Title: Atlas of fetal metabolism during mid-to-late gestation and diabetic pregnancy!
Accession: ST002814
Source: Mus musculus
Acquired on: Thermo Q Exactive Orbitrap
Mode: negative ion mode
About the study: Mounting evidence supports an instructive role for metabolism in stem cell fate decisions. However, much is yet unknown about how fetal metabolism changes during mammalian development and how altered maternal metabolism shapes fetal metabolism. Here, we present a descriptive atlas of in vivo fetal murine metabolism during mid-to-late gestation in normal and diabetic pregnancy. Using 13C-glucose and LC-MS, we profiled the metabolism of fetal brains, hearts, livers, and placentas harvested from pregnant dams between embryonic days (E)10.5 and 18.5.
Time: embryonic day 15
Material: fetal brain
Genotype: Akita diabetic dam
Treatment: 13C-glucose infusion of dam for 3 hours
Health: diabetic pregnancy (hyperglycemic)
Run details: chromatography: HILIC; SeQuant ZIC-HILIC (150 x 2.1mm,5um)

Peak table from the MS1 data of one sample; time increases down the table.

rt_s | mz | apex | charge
708 | 116.914 | 2.3e4 | -
708 | 194.876 | 1.9e4 | -
712 | 182.937 | 7.6e4 | -
712 | 143.914 | 6.5e4 | -
712 | 196.928 | 2.9e4 | -
712 | 116.941 | 2.4e4 | -
712 | 273.890 | 1.6e4 | -
712 | 194.934 | 1.6e4 | -
712 | 116.931 | 1.5e4 | -
715 | 204.912 | 5.1e4 | -
715 | 274.880 | 3.6e4 | -
715 | 134.972 | 3.2e4 | -
715 | 116.893 | 2.9e4 | -
715 | 184.892 | 2.9e4 | -
715 | 194.832 | 2.3e4 | -
715 | 194.895 | 2.2e4 | -
715 | 270.888 | 2.1e4 | -
715 | 194.975 | 1.8e4 | -
715 | 313.930 | 1.7e4 | -
715 | 196.894 | 1.6e4 | -
715 | 194.912 | 1.6e4 | -
715 | 174.917 | 1.5e4 | -
715 | 258.891 | 1.4e4 | -
718 | 273.883 | 8.9e4 | -
718 | 206.949 | 4.5e4 | -
718 | 246.929 | 3.3e4 | -
718 | 136.948 | 2.7e4 | -
718 | 312.011 | 2.4e4 | -
718 | 116.922 | 2.1e4 | -
718 | 156.920 | 1.7e4 | -
718 | 328.058 | 1.6e4 | -
718 | 351.859 | 1.5e4 | -
722 | 117.927 | 2.7e5 | 1
722 | 192.910 | 1.4e5 | -
722 | 196.902 | 1.1e5 | -
722 | 323.145 | 9.5e4 | 1
722 | 158.943 | 6.9e4 | -
722 | 118.925 | 6.9e4 | -
722 | 180.957 | 5.3e4 | -
722 | 224.915 | 4.8e4 | -
722 | 138.940 | 3.5e4 | -
722 | 176.941 | 2.9e4 | -
722 | 220.935 | 2.9e4 | -
722 | 99.924 | 2.6e4 | -
722 | 138.909 | 2.4e4 | -
722 | 290.029 | 2.3e4 | -
722 | 244.905 | 2.1e4 | -
722 | 368.870 | 2.1e4 | -
722 | 264.908 | 1.9e4 | -
722 | 216.853 | 1.7e4 | -
722 | 292.891 | 1.4e4 | -
725 | 114.933 | 1.2e5 | -
725 | 156.942 | 9.3e4 | -
725 | 140.964 | 7.9e4 | 1
725 | 290.893 | 7.3e4 | -
725 | 228.931 | 6.7e4 | -
725 | 250.947 | 5.6e4 | -
725 | 222.914 | 5.5e4 | -
725 | 166.956 | 5.1e4 | -
725 | 298.913 | 4.4e4 | 1
725 | 254.919 | 3.5e4 | -
725 | 194.939 | 3.1e4 | -
725 | 314.886 | 2.9e4 | -
725 | 192.918 | 2.4e4 | -
725 | 176.894 | 2.1e4 | -
725 | 345.127 | 2.0e4 | -
725 | 194.896 | 2.0e4 | -
725 | 320.895 | 2.0e4 | -
725 | 116.923 | 1.9e4 | -
725 | 294.903 | 1.7e4 | -
725 | 268.071 | 1.7e4 | -
725 | 158.975 | 1.4e4 | -
729 | 122.966 | 1.8e5 | -
729 | 188.938 | 1.2e5 | -
729 | 206.046 | 6.8e4 | -
729 | 140.977 | 6.5e4 | -
729 | 250.036 | 5.9e4 | -
729 | 350.860 | 5.7e4 | -
729 | 198.953 | 5.5e4 | -
729 | 276.931 | 3.7e4 | -
729 | 310.901 | 1.9e4 | -
729 | 162.959 | 1.6e4 | -
729 | 116.924 | 1.6e4 | -
729 | 194.951 | 1.5e4 | -
732 | 232.924 | 1.1e5 | -
732 | 173.956 | 9.3e4 | 1
732 | 184.967 | 9.3e4 | -
732 | 272.018 | 2.2e4 | -
732 | 184.953 | 2.1e4 | -
732 | 291.893 | 1.8e4 | -
732 | 194.898 | 1.6e4 | -
732 | 233.924 | 1.5e4 | -
732 | 237.091 | 1.4e4 | -
736 | 154.946 | 1.2e5 | -
736 | 174.954 | 6.7e4 | -
736 | 258.920 | 4.0e4 | -
736 | 343.062 | 2.3e4 | -
736 | 357.026 | 2.3e4 | -
736 | 156.065 | 1.6e4 | -
736 | 170.081 | 1.6e4 | -
739 | 185.090 | 1.7e5 | -
739 | 170.996 | 1.4e5 | -
739 | 313.185 | 1.3e5 | -
739 | 265.057 | 1.2e5 | -
739 | 203.088 | 7.8e4 | -
739 | 229.080 | 7.5e4 | -
739 | 219.065 | 6.5e4 | -
739 | 406.901 | 5.8e4 | -
739 | 251.062 | 4.9e4 | -
739 | 184.894 | 4.3e4 | -
739 | 269.073 | 3.9e4 | -
739 | 285.037 | 3.7e4 | -
739 | 287.038 | 3.6e4 | -
739 | 243.081 | 3.4e4 | -
739 | 238.108 | 2.8e4 | -
739 | 269.060 | 2.3e4 | -
739 | 316.889 | 2.1e4 | -
739 | 170.100 | 2.1e4 | -
739 | 188.092 | 1.4e4 | -
739 | 146.094 | 1.4e4 | -
742 | 462.003 | 6.2e4 | -
742 | 510.132 | 4.8e4 | -
742 | 223.087 | 3.5e4 | -
742 | 526.094 | 3.1e4 | -
742 | 457.019 | 2.6e4 | -
742 | 209.008 | 2.4e4 | -
742 | 361.150 | 1.5e4 | -
745 | 111.007 | 2.6e5 | -
745 | 319.914 | 1.8e5 | -
745 | 440.020 | 1.3e5 | -
745 | 182.955 | 9.3e4 | -
745 | 320.020 | 7.3e4 | -
745 | 488.136 | 7.2e4 | -
745 | 504.114 | 4.7e4 | -
745 | 510.116 | 3.7e4 | -
745 | 441.968 | 2.3e4 | -
745 | 579.989 | 2.2e4 | -
745 | 478.004 | 1.9e4 | -
745 | 113.023 | 1.7e4 | -
748 | 685.096 | 1.8e5 | 1
748 | 320.036 | 1.5e5 | -
748 | 195.032 | 1.3e5 | 1
748 | 320.007 | 1.1e5 | -
748 | 173.008 | 1.1e5 | -
748 | 196.060 | 1.0e5 | -
748 | 320.141 | 1.0e5 | -
748 | 531.149 | 9.6e4 | 1
748 | 320.031 | 8.2e4 | -
748 | 665.090 | 8.2e4 | 1
748 | 490.124 | 7.0e4 | -
748 | 358.008 | 6.9e4 | -
748 | 306.064 | 6.6e4 | -
748 | 302.107 | 6.5e4 | -
748 | 129.028 | 6.1e4 | -
748 | 302.037 | 4.7e4 | -
748 | 159.579 | 4.6e4 | -
748 | 112.011 | 4.5e4 | -
748 | 761.088 | 4.2e4 | -
748 | 320.014 | 4.1e4 | -
748 | 852.217 | 4.0e4 | -
748 | 107.521 | 4.0e4 | -
748 | 129.516 | 3.4e4 | -
748 | 160.024 | 2.6e4 | -
748 | 86.023 | 2.6e4 | -
748 | 307.067 | 2.4e4 | -
748 | 258.061 | 2.3e4 | -
748 | 159.504 | 2.1e4 | -
748 | 161.533 | 2.0e4 | -
748 | 166.021 | 2.0e4 | -
748 | 128.070 | 1.9e4 | -
748 | 93.016 | 1.9e4 | -
748 | 354.022 | 1.9e4 | -
748 | 73.679 | 1.9e4 | -
748 | 88.003 | 1.8e4 | -
748 | 230.985 | 1.6e4 | -
748 | 113.014 | 1.6e4 | -
748 | 250.144 | 1.4e4 | -
752 | 137.531 | 2.4e5 | -
752 | 172.060 | 2.1e5 | 1
752 | 80.016 | 1.6e5 | -
752 | 984.181 | 1.4e5 | 1
752 | 284.040 | 1.4e5 | -
752 | 325.078 | 1.3e5 | -
752 | 679.083 | 1.1e5 | 1
752 | 71.238 | 1.1e5 | -
752 | 150.521 | 9.5e4 | -
752 | 380.028 | 8.6e4 | -
752 | 423.038 | 7.5e4 | -
752 | 701.062 | 7.0e4 | 1
752 | 398.038 | 6.7e4 | -
752 | 326.082 | 6.5e4 | 1
752 | 320.912 | 5.5e4 | -
752 | 213.063 | 4.9e4 | -
752 | 362.030 | 4.7e4 | -
752 | 73.680 | 4.5e4 | -
752 | 417.992 | 3.3e4 | -
752 | 71.237 | 3.1e4 | -
752 | 75.513 | 2.7e4 | -
752 | 138.033 | 2.4e4 | -
752 | 100.039 | 2.1e4 | -
752 | 360.042 | 2.0e4 | -
752 | 126.055 | 1.7e4 | -
752 | 80.266 | 1.7e4 | -
752 | 441.983 | 1.6e4 | -
752 | 152.070 | 1.5e4 | -
752 | 198.040 | 1.4e4 | -
752 | 73.792 | 1.4e4 | -
755 | 319.905 | 2.7e5 | -
755 | 319.996 | 2.0e5 | -
755 | 502.012 | 1.4e5 | 1
755 | 182.897 | 1.3e5 | -
755 | 183.027 | 1.2e5 | -
755 | 358.018 | 1.0e5 | -
755 | 501.016 | 3.7e4 | -
755 | 346.058 | 3.6e4 | -
755 | 182.928 | 3.4e4 | -
755 | 687.071 | 3.3e4 | -
755 | 874.199 | 3.2e4 | -
755 | 362.017 | 2.8e4 | -
755 | 489.138 | 2.3e4 | -
755 | 129.999 | 1.8e4 | -
755 | 185.081 | 1.6e4 | -
755 | 532.540 | 1.6e4 | -
758 | 342.031 | 1.1e5 | 1
758 | 182.935 | 9.8e4 | -
758 | 182.989 | 8.2e4 | -
758 | 440.007 | 6.8e4 | -
758 | 707.075 | 5.7e4 | 1
758 | 723.045 | 3.8e4 | -
758 | 244.166 | 3.0e4 | -
758 | 535.994 | 3.0e4 | -
758 | 446.017 | 2.9e4 | -
758 | 220.146 | 2.2e4 | -
758 | 783.067 | 2.0e4 | -
762 | 364.025 | 2.6e5 | 1
762 | 306.166 | 6.5e4 | -
762 | 364.013 | 5.9e4 | -
762 | 553.132 | 4.3e4 | -
762 | 380.000 | 4.2e4 | -
762 | 461.988 | 3.9e4 | -
762 | 184.932 | 3.2e4 | -
762 | 523.993 | 2.2e4 | -
762 | 729.054 | 2.0e4 | -
762 | 269.073 | 1.4e4 | -
765 | 386.007 | 7.1e4 | -
765 | 184.951 | 2.6e4 | -
765 | 483.985 | 2.5e4 | -
765 | 575.113 | 2.0e4 | -
765 | 379.989 | 2.0e4 | -
765 | 291.055 | 2.0e4 | -
765 | 557.976 | 2.0e4 | -
765 | 241.217 | 1.7e4 | -
765 | 316.890 | 1.7e4 | -
765 | 385.994 | 1.6e4 | -
765 | 237.091 | 1.5e4 | -
768 | 272.883 | 1.9e5 | -
768 | 516.155 | 4.7e4 | -
768 | 494.173 | 4.3e4 | -
768 | 273.883 | 4.3e4 | -
768 | 336.898 | 3.0e4 | -
768 | 184.987 | 3.0e4 | -
768 | 350.859 | 2.5e4 | -
768 | 243.081 | 1.6e4 | -
768 | 115.919 | 1.4e4 | -
772 | 195.905 | 2.0e5 | 1
772 | 94.992 | 1.7e5 | -
772 | 319.063 | 1.4e5 | -
772 | 192.910 | 6.7e4 | -
772 | 196.902 | 5.6e4 | -
772 | 114.933 | 4.7e4 | -
772 | 290.893 | 3.9e4 | -
772 | 112.936 | 3.8e4 | -
775 | 124.006 | 4.4e4 | -
775 | 341.191 | 4.4e4 | -
775 | 343.063 | 3.4e4 | -
775 | 184.989 | 2.8e4 | -
775 | 173.081 | 2.4e4 | -
775 | 233.102 | 1.9e4 | -
775 | 123.945 | 1.9e4 | -
778 | 182.937 | 9.6e4 | -
778 | 154.061 | 4.2e4 | -
778 | 173.044 | 3.4e4 | -
778 | 173.077 | 3.3e4 | -
778 | 319.048 | 2.3e4 | -
778 | 381.202 | 2.1e4 | -
778 | 170.100 | 2.0e4 | -
778 | 485.025 | 1.8e4 | -
778 | 475.162 | 1.5e4 | -
778 | 172.932 | 1.4e4 | -
781 | 131.081 | 2.4e5 | -
781 | 369.197 | 1.4e5 | 1
781 | 235.078 | 1.1e5 | 1
781 | 347.215 | 8.2e4 | 1
781 | 293.063 | 6.6e4 | -
781 | 178.059 | 6.3e4 | -
781 | 257.086 | 6.2e4 | -
781 | 384.191 | 5.7e4 | 1
781 | 271.081 | 5.5e4 | -
781 | 213.083 | 5.4e4 | -
781 | 174.101 | 5.4e4 | -
781 | 229.061 | 5.3e4 | -
781 | 253.076 | 4.7e4 | -
781 | 391.179 | 4.4e4 | -
781 | 295.033 | 3.4e4 | -
781 | 315.044 | 3.3e4 | -
781 | 362.147 | 3.2e4 | -
781 | 211.059 | 3.2e4 | -
781 | 156.077 | 2.6e4 | -
781 | 521.326 | 2.2e4 | -
781 | 94.955 | 2.2e4 | -
781 | 251.093 | 1.8e4 | -
781 | 295.042 | 1.8e4 | -
781 | 251.052 | 1.5e4 | -
781 | 407.048 | 1.5e4 | -
785 | 279.068 | 7.9e4 | -
785 | 301.050 | 7.4e4 | -
785 | 182.930 | 4.0e4 | -
785 | 173.128 | 3.1e4 | -
785 | 185.025 | 3.1e4 | -
785 | 335.025 | 2.1e4 | -
785 | 173.109 | 1.8e4 | -
785 | 317.023 | 1.4e4 | -
788 | 154.946 | 1.7e5 | -
788 | 232.924 | 1.6e5 | -
788 | 173.956 | 1.5e5 | 1
788 | 183.028 | 1.1e5 | -
788 | 174.954 | 9.3e4 | -
788 | 233.923 | 2.7e4 | -
788 | 234.921 | 1.6e4 | -
788 | 341.042 | 1.5e4 | -
788 | 337.026 | 1.5e4 | -
792 | 317.873 | 2.0e4 | -
792 | 155.946 | 1.8e4 | -
795 | 182.956 | 7.9e4 | -
798 | 158.943 | 4.5e4 | -
801 | 196.928 | 1.8e4 | -
805 | 94.992 | 2.3e5 | -
805 | 224.048 | 5.1e4 | 2
805 | 310.901 | 3.1e4 | -
805 | 293.175 | 2.0e4 | -
808 | 449.104 | 2.0e5 | 1
808 | 182.987 | 7.5e4 | -
808 | 471.086 | 3.2e4 | 1
808 | 220.935 | 2.8e4 | -
808 | 308.057 | 2.4e4 | -
808 | 320.895 | 2.0e4 | -
808 | 136.948 | 1.9e4 | -
812 | 118.950 | 3.8e4 | -
812 | 315.065 | 1.7e4 | -
815 | 209.101 | 8.5e4 | -
815 | 298.913 | 4.3e4 | 1
815 | 249.094 | 1.9e4 | -
815 | 293.084 | 1.9e4 | -
815 | 307.079 | 1.6e4 | -
819 | 95.004 | 2.5e4 | -
819 | 286.013 | 1.6e4 | -
822 | 136.961 | 2.3e4 | -
822 | 184.895 | 2.0e4 | -
822 | 192.918 | 1.7e4 | -
822 | 292.891 | 1.5e4 | -
826 | 184.987 | 2.9e4 | -
826 | 197.957 | 1.5e4 | -
829 | 170.996 | 1.3e5 | -
829 | 139.006 | 2.0e4 | -
833 | 260.873 | 1.6e5 | -
833 | 118.941 | 1.0e5 | -
833 | 378.843 | 2.6e4 | -
833 | 358.850 | 1.8e4 | -
833 | 322.847 | 1.8e4 | -
833 | 471.960 | 1.5e4 | -
833 | 276.847 | 1.4e4 | -
836 | 182.897 | 1.1e5 | -
836 | 282.855 | 5.7e4 | -
836 | 184.893 | 3.4e4 | -
836 | 94.955 | 2.6e4 | -
836 | 182.996 | 2.5e4 | -
836 | 172.896 | 1.5e4 | -
836 | 300.853 | 1.4e4 | -
839 | 182.988 | 7.5e4 | -
839 | 411.089 | 3.3e4 | -
843 | 182.956 | 6.9e4 | -
847 | 194.939 | 3.1e4 | -
847 | 208.934 | 2.8e4 | -
850 | 184.934 | 2.9e4 | -
850 | 358.837 | 2.8e4 | -
850 | 94.969 | 2.3e4 | -
850 | 416.832 | 1.6e4 | -
854 | 158.924 | 1.8e5 | -
854 | 340.839 | 1.2e5 | -
854 | 182.935 | 8.9e4 | -
854 | 362.821 | 4.1e4 | -
854 | 178.914 | 3.0e4 | -
854 | 184.931 | 2.7e4 | -
854 | 484.878 | 2.1e4 | -
857 | 384.803 | 1.6e4 | -
861 | 380.819 | 1.6e4 | -
864 | 183.030 | 1.0e5 | -
868 | 185.025 | 2.7e4 | -
868 | 430.872 | 1.6e4 | -
872 | 158.975 | 2.1e4 | -
